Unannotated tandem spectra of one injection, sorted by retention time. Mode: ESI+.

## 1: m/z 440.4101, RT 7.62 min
<mz>83.0815 102.0901 102.1068 104.0504 113.0024 169.0249 181.0448 184.1698 187.1075 190.1243 227.1120 283.2607 284.2704 287.1866 291.1890 300.2859 313.2757 339.2188 340.3220 341.3266 415.2919 440.4059</mz>
<RelativeIntensity>137 230 133 130 164 270 144 160 149 140 137 896 292 128 155 394 137 151 999 164 169 338</RelativeIntensity>

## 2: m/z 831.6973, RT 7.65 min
<mz>70.9236 146.9796 169.0225 176.9942 184.0727 207.1864 236.2495 253.1381 360.2618 388.1123 403.0047 473.2935 488.2784 503.3050 581.3074 651.5323 687.6303 689.6498 690.6361 735.0805 771.5400 791.9932</mz>
<RelativeIntensity>92 93 81 106 999 89 71 82 74 71 75 93 74 74 82 109 102 82 85 74 82 75</RelativeIntensity>

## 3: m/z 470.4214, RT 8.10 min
<mz>85.0996 129.1414 135.0840 153.0936 186.1057 193.0355 197.1194 215.1262 216.1310 226.2512 227.1722 227.2531 229.1359 242.2452 271.1906 272.1880 298.3049 390.2025 399.3259 449.2337 468.2860 470.4239</mz>
<RelativeIntensity>107 144 140 109 119 119 111 615 109 999 117 330 134 113 226 136 109 113 115 119 121 506</RelativeIntensity>

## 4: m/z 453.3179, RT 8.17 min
<mz>81.0717 83.0816 85.0280 98.9815 112.9970 114.8876 124.1195 147.1145 155.0107 160.0251 161.1334 202.1159 238.1532 293.0139 313.2718 320.1312 320.1560 341.3070 352.3578 352.3947 451.2159 453.3196</mz>
<RelativeIntensity>102 102 118 87 207 86 98 86 189 87 84 97 103 107 86 84 86 90 999 94 92 534</RelativeIntensity>

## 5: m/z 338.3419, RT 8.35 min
<mz>97.0627 108.9306 119.0825 144.9001 150.0929 152.1040 153.1083 169.0744 172.0991 173.0706 182.9976 194.0772 195.0906 196.0913 202.1078 213.1131 221.2225 224.1262 225.1323 239.2137 296.1472 336.2514</mz>
<RelativeIntensity>124 85 142 146 142 105 77 134 120 107 95 103 172 85 85 138 113 999 243 61 211 166</RelativeIntensity>

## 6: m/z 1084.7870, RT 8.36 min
<mz>72.0614 87.0990 138.0574 600.5596 610.3330 613.3545 689.1681 697.4829 697.5200 725.5069 726.5460 742.5577 748.5391 754.7957 756.5501 756.6298 757.5530 757.6138 758.5598 759.5462 815.5106 835.6481</mz>
<RelativeIntensity>64 53 48 58 47 54 50 169 66 47 81 53 49 51 999 54 411 122 181 64 64 51</RelativeIntensity>

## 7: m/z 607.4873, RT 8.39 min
<mz>88.0364 88.8721 117.0869 126.1406 205.1166 237.1848 244.7385 254.2520 257.1125 265.2177 277.2153 278.2199 318.2465 348.2512 353.2650 353.3669 354.2701 355.2661 371.2782 448.3061 605.4166 605.5428</mz>
<RelativeIntensity>81 80 75 79 90 73 84 75 77 76 295 84 83 87 999 81 292 76 79 88 107 144</RelativeIntensity>

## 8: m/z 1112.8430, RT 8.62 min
<mz>184.0748 267.1255 327.2162 383.2446 436.2845 530.3091 554.2607 563.5401 594.2382 697.4788 698.5074 734.5598 735.5822 736.5912 756.4804 756.5522 757.5508 758.5627 759.5636 840.2996 983.4823 1013.5698</mz>
<RelativeIntensity>88 88 91 72 86 76 80 83 72 110 108 113 143 80 67 999 739 193 83 69 76 70</RelativeIntensity>

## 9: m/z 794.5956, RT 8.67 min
<mz>125.0247 146.9824 147.0084 159.1611 184.0721 185.0753 195.0025 339.2882 353.3451 437.2059 603.5325 604.5451 605.5493 606.5474 607.5601 611.5345 653.5579 733.5122 735.5567 737.5248 737.5737 784.5807</mz>
<RelativeIntensity>70 157 61 67 999 85 184 188 68 63 69 78 306 233 89 88 74 134 122 63 96 64</RelativeIntensity>

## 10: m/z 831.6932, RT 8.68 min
<mz>87.0990 146.9828 177.1052 179.0416 184.0732 185.1008 283.0145 325.2373 327.1006 419.3121 425.3090 478.1839 505.4251 551.5746 603.2648 614.4186 615.5721 689.6405 756.5579 774.5328 815.7195 831.6895</mz>
<RelativeIntensity>61 118 96 74 999 81 70 75 69 68 86 62 63 64 74 72 86 150 65 64 62 94</RelativeIntensity>

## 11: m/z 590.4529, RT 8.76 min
<mz>86.0707 86.0928 92.0202 104.1052 145.0700 154.0913 184.0731 184.0964 189.1391 191.1072 244.1327 272.1917 321.2205 324.2205 343.2035 398.2345 411.2596 416.2006 465.2344 530.3418 588.4470 590.4476</mz>
<RelativeIntensity>194 244 207 999 179 179 401 179 207 197 244 210 179 182 194 197 231 222 296 321 197 709</RelativeIntensity>

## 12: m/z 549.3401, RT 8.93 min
<mz>107.0856 184.0719 190.1600 207.0685 225.0746 234.1489 241.1974 251.1872 265.0663 377.1953 430.3298 435.2533 437.2131 489.2766 489.3174 490.3219 490.7103 491.3317 508.4509 529.3840 547.3670 549.3360</mz>
<RelativeIntensity>101 120 127 115 277 103 115 122 183 507 106 148 281 105 640 141 112 141 101 110 279 999</RelativeIntensity>

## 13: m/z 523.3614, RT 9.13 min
<mz>121.0975 133.0837 140.0713 191.1153 195.0681 201.1451 209.1338 213.0211 293.1703 313.2756 350.3697 350.3810 350.3913 354.3102 368.3777 381.3065 416.3504 443.2458 491.3626 521.3395 521.4270 523.3610</mz>
<RelativeIntensity>97 125 92 97 100 105 121 84 87 96 97 87 170 102 100 99 84 100 92 162 141 999</RelativeIntensity>

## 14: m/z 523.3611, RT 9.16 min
<mz>112.9970 123.0742 126.0985 148.0830 162.0862 167.0795 168.0367 184.0774 211.0911 223.1513 267.1203 350.3780 378.3410 381.3358 382.3185 449.3896 479.4066 503.3719 505.3406 521.3502 521.4514 523.3603</mz>
<RelativeIntensity>100 108 115 105 95 132 101 93 265 93 120 218 95 98 98 112 93 107 117 139 96 999</RelativeIntensity>

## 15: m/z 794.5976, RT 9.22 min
<mz>81.0682 151.1444 184.0724 185.0744 186.0745 195.0001 242.2918 265.2531 305.9724 339.2839 340.2932 437.1818 560.4957 603.5406 604.5352 605.5525 606.5545 607.5527 732.4982 734.5668 735.5275 737.5173</mz>
<RelativeIntensity>54 52 999 79 83 71 58 62 55 63 83 66 52 252 72 222 151 53 66 53 72 53</RelativeIntensity>

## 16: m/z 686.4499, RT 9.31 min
<mz>86.0946 136.1141 159.1161 168.1166 177.1080 180.1367 184.0710 185.0793 204.0906 250.2431 289.0663 297.1284 303.1620 338.2862 349.2024 445.1851 449.2422 501.3402 505.3496 595.6097 647.4511 683.4456</mz>
<RelativeIntensity>173 142 137 129 126 175 999 135 131 144 168 133 133 135 151 308 131 122 131 126 129 144</RelativeIntensity>

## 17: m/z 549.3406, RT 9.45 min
<mz>87.0417 133.0678 139.0752 155.0677 161.0576 167.0682 179.0660 185.0803 186.0789 225.0742 227.1036 253.1438 281.1405 305.1789 376.3907 437.2193 439.2110 489.3286 491.3318 546.3730 547.3777 549.3425</mz>
<RelativeIntensity>135 207 308 122 243 266 177 781 179 328 128 179 204 128 149 174 119 158 175 126 142 999</RelativeIntensity>

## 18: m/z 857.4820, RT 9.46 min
<mz>146.9774 160.0354 184.0102 184.0712 185.0741 193.0993 242.2950 275.9699 279.9635 283.0170 303.9802 305.9782 306.9790 471.3199 551.5059 577.5206 579.5076 581.2377 601.5244 758.5378 810.5914 857.4797</mz>
<RelativeIntensity>113 107 104 373 119 97 90 105 91 317 96 999 148 93 161 126 90 90 139 97 105 158</RelativeIntensity>

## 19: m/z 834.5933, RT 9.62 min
<mz>147.0905 184.0743 208.0114 233.1525 236.2370 237.2391 264.2710 265.2914 268.0044 284.0017 284.0492 322.0100 376.1945 474.4658 492.4771 493.4784 551.4942 551.5262 651.5389 652.6159 773.4962 831.5898</mz>
<RelativeIntensity>190 811 165 167 456 162 529 195 160 369 202 284 160 223 999 400 179 188 179 237 162 174</RelativeIntensity>

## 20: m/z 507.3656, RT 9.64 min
<mz>95.0830 121.9675 133.0975 151.1419 183.1778 183.2101 193.0633 195.0959 227.1304 239.2351 251.1294 252.1241 254.2458 312.2878 314.2722 321.2030 353.2336 365.0888 394.2301 504.2691 505.3388 507.3659</mz>
<RelativeIntensity>108 98 98 94 133 116 127 227 182 102 233 121 219 92 106 116 157 106 92 114 104 999</RelativeIntensity>

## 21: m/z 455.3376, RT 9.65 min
<mz>81.0646 98.0345 106.0862 111.0383 112.9949 113.0943 123.0808 125.0583 137.0947 139.0334 153.0535 154.0574 155.1369 169.0304 171.0593 174.0526 177.1293 179.1404 259.2152 289.0902 366.4156 453.2117</mz>
<RelativeIntensity>74 129 99 76 99 92 79 162 71 153 999 159 87 90 95 71 107 93 122 79 85 99</RelativeIntensity>

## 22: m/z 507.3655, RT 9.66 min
<mz>89.0559 96.0877 107.0917 119.0844 155.1104 155.1738 192.0671 195.0964 227.2649 251.1244 254.2462 258.2492 313.2709 314.2763 325.2122 335.2576 458.2865 465.7339 469.3154 486.4480 487.5711 507.3666</mz>
<RelativeIntensity>38 52 40 39 51 39 39 149 41 107 112 47 72 68 40 40 55 40 39 39 39 999</RelativeIntensity>

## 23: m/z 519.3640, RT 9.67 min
<mz>95.0809 97.0997 98.9814 109.0301 116.0946 181.1278 184.0664 207.0986 237.1822 257.2103 257.2471 267.1618 268.1951 313.2733 331.2554 350.7082 423.3312 463.3731 490.3843 517.3485 517.7083 519.3640</mz>
<RelativeIntensity>95 85 101 104 95 90 114 158 93 85 85 109 88 163 101 91 87 87 124 95 91 999</RelativeIntensity>

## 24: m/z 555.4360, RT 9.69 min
<mz>101.0689 151.0765 163.1094 165.1194 179.0709 181.1198 190.1229 191.1212 197.0788 208.1319 216.0992 218.1159 234.1111 236.1275 237.1314 252.1246 254.1396 255.1412 276.1252 303.1597 313.2718 386.2370</mz>
<RelativeIntensity>139 129 245 144 125 188 488 144 283 525 157 306 601 473 212 368 999 133 200 141 132 198</RelativeIntensity>

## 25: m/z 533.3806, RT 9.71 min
<mz>95.0830 117.0498 133.0888 163.1459 165.1298 178.1200 195.0930 196.0939 239.1599 240.1675 243.1061 279.1688 337.1136 339.2872 361.2662 405.1826 478.4000 479.2325 525.2943 531.3594 531.5408 533.3823</mz>
<RelativeIntensity>157 128 338 131 131 133 266 145 138 138 140 138 176 221 185 140 133 164 145 238 128 999</RelativeIntensity>

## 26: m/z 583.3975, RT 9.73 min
<mz>84.0611 97.1017 99.0408 109.0972 119.0845 146.0915 149.1322 227.1420 238.1040 239.1149 239.2409 247.1273 253.0687 256.1307 284.2701 295.1407 297.2790 322.1759 337.0841 371.2483 581.8008 583.3996</mz>
<RelativeIntensity>131 148 133 117 126 175 124 137 115 146 162 144 115 164 120 122 142 120 131 135 140 999</RelativeIntensity>

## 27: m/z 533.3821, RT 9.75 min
<mz>107.0877 119.0976 135.1187 151.1492 195.0989 196.0995 211.8506 214.1920 251.1279 281.1885 285.1793 291.1622 313.2788 339.2899 360.2204 361.1454 401.2640 460.5323 463.0826 474.3624 531.3407 533.3815</mz>
<RelativeIntensity>76 76 86 79 195 79 65 75 86 90 66 80 64 257 68 85 64 105 64 68 68 999</RelativeIntensity>

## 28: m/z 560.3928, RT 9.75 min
<mz>79.8751 163.1078 190.1214 197.0810 208.1338 223.1276 234.1128 236.1272 237.1322 239.0889 252.1240 276.1198 281.1652 326.8313 388.2464 390.2522 413.2762 448.2690 449.2779 500.3746 501.3787 560.3922</mz>
<RelativeIntensity>79 96 183 182 83 83 87 345 141 121 80 84 109 89 159 92 99 340 99 388 177 999</RelativeIntensity>

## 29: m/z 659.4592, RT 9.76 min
<mz>127.0445 136.0840 156.1362 159.1157 177.0851 185.0766 217.2020 253.1413 269.1474 313.2774 353.2102 365.2482 367.3102 417.2750 463.2712 465.3276 547.3314 578.4559 599.4404 600.4360 656.6030 659.4603</mz>
<RelativeIntensity>180 140 163 142 178 201 157 140 152 201 157 146 146 165 140 239 258 188 320 152 138 999</RelativeIntensity>

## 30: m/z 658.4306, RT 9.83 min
<mz>122.1015 133.0838 229.1361 246.1489 247.1335 265.1646 274.1427 275.1470 292.1524 293.1570 310.1665 311.1714 313.2738 352.1772 426.2655 486.2822 546.3100 577.4576 598.4080 599.4146 655.4584 658.4289</mz>
<RelativeIntensity>55 68 75 116 73 54 150 74 276 124 87 63 105 71 73 86 78 72 220 68 62 999</RelativeIntensity>

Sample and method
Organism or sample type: Homo sapiens
MS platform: maXis
Study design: Sputum samples were collected from a single non-cystic fibrosis patient at several time points. The design is a longitudinal series with three injections per time point, plus blanks.
Time: day -80
Clinical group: non-cystic fibrosis
Material: sputum
Method: maXis
Data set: Rapid Response non-CF1
